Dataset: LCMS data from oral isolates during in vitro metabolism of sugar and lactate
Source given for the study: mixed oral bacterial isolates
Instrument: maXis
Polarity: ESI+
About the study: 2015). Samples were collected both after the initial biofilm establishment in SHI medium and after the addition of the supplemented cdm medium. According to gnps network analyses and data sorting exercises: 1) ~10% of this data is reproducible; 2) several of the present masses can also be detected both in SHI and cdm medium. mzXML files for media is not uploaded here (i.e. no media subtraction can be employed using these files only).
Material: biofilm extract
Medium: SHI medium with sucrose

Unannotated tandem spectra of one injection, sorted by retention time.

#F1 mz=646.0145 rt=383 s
mz,intensity
100.9915,9
259.0662,7
268.2032,8
273.1086,7
287.1360,7
295.0770,11
300.0250,7
323.1909,7
331.0536,7
439.0568,7
478.0348,8
518.1348,13
550.8302,7
644.0110,100

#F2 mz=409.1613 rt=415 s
mz,intensity
133.1127,9
135.1132,9
161.1267,9
213.1686,8
290.8990,10
297.1947,9
337.8592,10
350.8244,10
355.2593,21
356.2852,10
373.2813,13
374.2691,13
407.1935,9
409.1601,100

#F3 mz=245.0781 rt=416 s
mz,intensity
107.0591,9
119.9927,8
121.1058,10
124.0905,9
131.9798,8
150.0159,8
181.1014,12
186.0543,7
217.0578,9
224.9865,7
230.0115,10
236.0836,9
243.0399,10
245.0767,100

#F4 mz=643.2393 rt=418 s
mz,intensity
136.0738,45
191.0576,39
227.1135,44
245.9585,48
269.1233,100
287.1381,70
294.9680,42
347.0221,46
352.1175,44
373.1854,44
386.8640,42
623.0291,41
627.3981,39
641.5025,43

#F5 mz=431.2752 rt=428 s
mz,intensity
123.0430,6
123.0871,7
131.0566,7
136.0620,12
197.0582,6
204.1472,7
223.1982,6
248.9856,8
316.1259,9
326.3616,7
327.1125,7
354.9735,8
391.0236,8
431.2767,100

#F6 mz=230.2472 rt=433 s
mz,intensity
107.0632,7
134.0846,9
142.1387,9
145.9294,7
146.9590,6
159.9706,4
172.1714,10
186.9556,6
189.8150,5
192.1252,8
207.0087,7
212.2351,9
228.2393,7
230.2461,100

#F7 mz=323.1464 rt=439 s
mz,intensity
95.9501,8
137.0424,8
138.1266,10
151.0746,11
189.0133,8
199.0668,9
203.1344,7
211.1072,7
242.9407,8
263.8847,8
291.1872,8
297.9285,7
317.1445,11
323.1449,100

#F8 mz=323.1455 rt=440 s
mz,intensity
131.0042,12
168.9791,13
194.0836,13
208.1371,12
218.0724,9
246.0926,11
257.0738,10
287.1613,13
289.1792,11
291.0346,13
303.0697,9
308.2619,10
313.7059,12
323.1437,100

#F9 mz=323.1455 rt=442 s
mz,intensity
137.0657,8
144.9585,9
147.9898,7
159.1194,11
169.0645,7
191.0988,9
197.0710,10
201.0490,11
245.9991,8
263.1637,7
277.1380,7
281.0999,8
305.1775,7
323.1454,100

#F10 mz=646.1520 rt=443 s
mz,intensity
185.0092,15
237.1141,11
268.1123,11
369.1223,16
382.1165,12
409.1573,16
416.7069,15
426.1291,12
482.1163,11
530.8652,13
582.2204,11
621.1402,14
625.2440,12
644.0096,100

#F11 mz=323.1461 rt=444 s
mz,intensity
133.0990,7
133.9626,6
168.1507,7
176.1019,6
185.0741,7
197.1084,8
219.0245,7
231.1707,6
253.0610,8
277.7804,7
281.0133,7
321.1111,11
321.2412,7
323.1443,100

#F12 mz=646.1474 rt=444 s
mz,intensity
363.1544,14
383.2287,13
391.8101,13
399.9576,14
416.1674,16
464.1087,13
471.2145,12
499.0491,13
512.0686,12
535.0045,13
536.1960,12
621.1353,13
626.5421,12
644.0106,100

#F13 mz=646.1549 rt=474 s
mz,intensity
202.9531,14
209.0098,18
294.7802,11
314.0791,15
368.1527,12
558.1889,11
559.9138,12
579.5756,15
600.4871,10
604.1754,13
631.1378,13
643.4170,10
644.0091,100
644.2391,10

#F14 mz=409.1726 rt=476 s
mz,intensity
120.8609,13
172.0811,12
184.0738,11
225.0444,13
233.1606,14
235.1499,13
251.0789,17
265.8710,16
288.9324,12
347.2628,14
371.8425,12
372.1263,12
407.2667,12
409.1731,100

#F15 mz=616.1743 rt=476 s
mz,intensity
170.0713,5
395.1063,4
498.1480,9
499.1567,6
500.1349,6
545.9799,5
555.1611,6
557.1641,50
558.1638,11
559.1541,7
560.1411,8
609.4884,5
614.1772,5
616.1745,100

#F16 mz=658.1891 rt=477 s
mz,intensity
299.1306,5
382.2991,5
400.0608,5
521.6173,6
557.1608,32
559.1563,6
614.1868,7
616.1766,100
616.3042,9
617.1733,28
617.2513,7
618.1730,11
619.1763,8
634.1713,6

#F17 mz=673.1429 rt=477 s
mz,intensity
557.1612,56
558.1586,22
574.1090,18
587.1155,19
614.1876,21
616.1773,100
616.2672,17
617.1860,18
618.1699,19
632.1735,44
633.1725,30
646.1321,26
647.1404,34
656.1667,25

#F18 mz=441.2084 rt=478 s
mz,intensity
144.0791,9
155.0683,9
156.0849,12
164.9363,11
251.1269,11
267.0976,10
299.1237,11
304.9968,9
324.9803,12
337.1554,12
359.2366,9
423.0815,9
439.0529,9
441.2083,100

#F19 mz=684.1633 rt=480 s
mz,intensity
225.0372,4
521.1382,19
522.1366,7
539.1569,5
579.1443,5
595.1604,5
638.1577,6
654.1677,10
655.1804,5
656.1694,100
656.2438,5
657.1709,44
658.1732,12
684.1638,7

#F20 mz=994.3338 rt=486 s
mz,intensity
392.2708,4
418.9583,4
557.1595,6
614.1778,13
615.0914,4
615.1796,10
616.1760,100
617.1784,52
618.1837,18
618.3629,4
634.1896,5
657.1985,4
992.2563,4
994.3381,5

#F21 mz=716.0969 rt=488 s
mz,intensity
437.2000,15
557.1528,15
569.1597,11
614.1770,16
616.1744,100
617.1815,46
618.1751,16
632.1686,11
646.1260,21
673.1398,14
673.2033,12
674.1321,15
688.0974,14
691.1469,14

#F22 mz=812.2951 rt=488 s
mz,intensity
163.1110,13
184.0731,9
268.0407,11
296.2462,9
437.1871,15
487.1531,10
555.1710,9
557.2049,11
616.1761,100
617.1771,75
618.1778,14
649.2744,9
657.1949,9
690.1353,9

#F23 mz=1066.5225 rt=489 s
mz,intensity
557.1533,4
594.2151,7
604.8109,5
614.1818,6
614.2285,5
614.3270,6
616.1738,100
616.2596,10
617.1796,52
617.2966,4
618.1797,21
634.2129,5
804.2686,4
904.4890,5

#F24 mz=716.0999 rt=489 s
mz,intensity
170.0920,11
437.1970,11
606.1066,14
614.1689,17
615.1660,15
616.1744,100
616.2455,15
617.1766,46
646.1294,24
673.1335,26
674.1426,14
688.1061,14
691.1474,13
692.1443,13

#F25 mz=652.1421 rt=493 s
mz,intensity
353.8690,5
442.1865,6
527.1459,5
555.1666,31
556.1693,9
556.6002,5
557.1618,33
558.1553,7
596.2421,5
614.1779,92
615.1814,33
616.1765,100
616.2576,10
617.1726,7

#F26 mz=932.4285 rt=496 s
mz,intensity
230.1558,9
250.9559,9
511.1599,8
539.0116,8
614.1730,10
616.1730,100
617.1812,51
618.1871,17
634.1824,10
658.2141,9
692.8792,9
706.1911,8
796.4791,8
847.0809,11

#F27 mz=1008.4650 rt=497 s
mz,intensity
275.1590,8
322.9804,8
509.1215,10
513.1213,9
520.1697,9
614.1893,19
616.1757,100
617.1769,50
618.3239,10
618.7292,8
620.6740,10
678.1400,8
688.1205,8
975.0480,11

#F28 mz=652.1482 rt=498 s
mz,intensity
97.9602,10
185.0578,11
208.0194,9
525.0323,9
555.1689,26
557.1571,29
595.2134,9
614.1799,100
615.1870,20
616.1745,83
616.4521,12
617.1747,21
649.1376,9
650.1299,28

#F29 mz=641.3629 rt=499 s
mz,intensity
163.1591,40
285.1234,51
386.1798,42
430.8195,40
462.1533,43
465.3316,77
481.4396,39
484.1301,48
498.1520,45
518.1452,52
616.1824,60
622.0168,46
625.4424,41
641.3573,100

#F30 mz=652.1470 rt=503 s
mz,intensity
283.0798,9
346.1192,10
394.9365,9
487.3901,10
496.1558,13
543.1349,12
546.1334,9
555.1682,39
557.1580,38
614.1794,82
615.1754,23
616.1744,100
617.1791,14
650.1313,24
